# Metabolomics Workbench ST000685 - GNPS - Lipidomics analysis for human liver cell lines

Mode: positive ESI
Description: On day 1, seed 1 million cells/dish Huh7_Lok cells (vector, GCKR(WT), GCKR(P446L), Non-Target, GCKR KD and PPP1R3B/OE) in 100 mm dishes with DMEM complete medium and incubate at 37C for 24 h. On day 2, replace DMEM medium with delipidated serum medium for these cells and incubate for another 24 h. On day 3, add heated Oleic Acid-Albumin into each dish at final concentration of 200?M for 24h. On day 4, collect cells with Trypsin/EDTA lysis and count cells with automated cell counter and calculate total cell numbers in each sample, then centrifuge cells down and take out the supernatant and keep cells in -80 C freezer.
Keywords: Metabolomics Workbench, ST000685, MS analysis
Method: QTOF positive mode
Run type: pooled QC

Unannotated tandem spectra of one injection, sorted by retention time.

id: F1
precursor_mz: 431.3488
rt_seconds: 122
peakList:
  67.0523: 54
  81.0703: 48
  107.0854: 27
  129.0756: 80
  143.0828: 63
  145.1032: 43
  159.1161: 28
  161.1306: 62
  185.1352: 60
  263.1999: 57
  287.2331: 45
  312.3030: 30
  319.2694: 32
  349.2169: 50
  371.2305: 187
  395.3293: 70
  403.3587: 115
  413.3442: 739
  431.3524: 999

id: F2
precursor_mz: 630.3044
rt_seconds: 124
peakList:
  203.0070: 65
  244.9516: 20
  262.0824: 77
  304.0260: 33
  360.0465: 38
  463.2149: 22
  467.3795: 14
  473.2620: 43
  511.2210: 13
  514.2576: 40
  527.2063: 375
  532.3422: 54
  545.2195: 22
  548.3062: 41
  570.2944: 34
  630.3067: 999

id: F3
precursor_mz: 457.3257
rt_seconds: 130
peakList:
  243.1129: 32
  295.1942: 564
  296.1976: 999
  313.2049: 273
  314.2090: 375
  332.2162: 71
  337.1783: 79
  337.2251: 112
  355.2117: 37
  356.2200: 217
  356.2561: 62
  397.1355: 46
  397.1743: 33
  397.1995: 51
  397.2766: 42
  439.3554: 97

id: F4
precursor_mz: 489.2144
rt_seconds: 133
peakList:
  83.0531: 32
  85.1036: 43
  135.1150: 27
  147.0192: 269
  175.0265: 62
  203.1760: 50
  237.1524: 54
  265.1748: 38
  321.0324: 424
  347.3254: 66
  366.3063: 90
  377.0906: 851
  429.2647: 73
  433.1570: 507
  471.3398: 77
  471.4078: 255
  471.4233: 357
  489.2189: 999

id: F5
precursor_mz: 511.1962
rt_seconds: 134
peakList:
  86.0976: 30
  87.0989: 32
  104.1083: 259
  105.1114: 83
  184.0726: 999
  185.0758: 303
  451.3113: 52
  453.1834: 35
  455.1329: 293
  493.3448: 345
  493.4002: 45
  511.1953: 744

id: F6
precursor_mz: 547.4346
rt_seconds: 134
peakList:
  146.9809: 289
  341.3042: 104
  342.3073: 353
  487.2776: 183
  488.2816: 999
  547.4318: 84

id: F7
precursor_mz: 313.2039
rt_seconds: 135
peakList:
  91.0547: 881
  149.0224: 999
  205.0853: 330
  239.1978: 42
  253.2168: 83
  263.2351: 40
  295.1942: 715
  295.2285: 31
  313.2050: 459

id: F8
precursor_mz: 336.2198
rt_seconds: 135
peakList:
  295.1938: 999
  313.2042: 398
  331.2147: 82

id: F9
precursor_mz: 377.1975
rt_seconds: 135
peakList:
  256.9644: 60
  294.2492: 34
  295.1939: 999
  313.2041: 356
  331.2140: 77
  336.2203: 81
  354.2359: 42
  377.1960: 271

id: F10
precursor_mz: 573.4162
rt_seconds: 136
peakList:
  146.9808: 16
  149.1309: 5
  187.0952: 6
  275.2033: 7
  303.1647: 7
  315.2613: 6
  323.2410: 17
  341.3032: 58
  385.3447: 6
  439.3558: 8
  453.1819: 170
  459.3505: 11
  471.1233: 7
  471.1926: 61
  487.2781: 27
  513.2369: 17
  513.2982: 14
  513.3290: 45
  514.2996: 19
  519.4276: 21
  537.4294: 40
  541.4023: 20
  546.3476: 17
  555.3356: 7
  555.4377: 78
  555.4733: 7
  573.4164: 999

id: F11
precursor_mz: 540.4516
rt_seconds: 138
peakList:
  89.0596: 86
  133.0850: 137
  177.1102: 58
  179.1411: 49
  184.0719: 37
  203.0109: 31
  215.1539: 32
  223.1662: 33
  259.1286: 132
  261.1431: 59
  312.2324: 52
  327.1996: 579
  363.2943: 42
  437.2009: 31
  469.4062: 313
  477.4252: 32
  479.1987: 44
  480.2200: 64
  481.2245: 205
  481.3257: 136
  482.3672: 48
  487.4119: 295
  499.2859: 65
  505.3885: 33
  505.4215: 999
  522.4279: 384
  523.4368: 833
  538.6617: 68

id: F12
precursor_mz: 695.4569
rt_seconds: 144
peakList:
  104.1069: 95
  262.0818: 47
  546.3564: 31
  554.3353: 999
  554.8380: 320
  562.3204: 42
  580.5421: 65
  605.1949: 67
  635.3030: 33
  635.3937: 35
  635.4456: 43
  664.2643: 38
  695.4626: 292
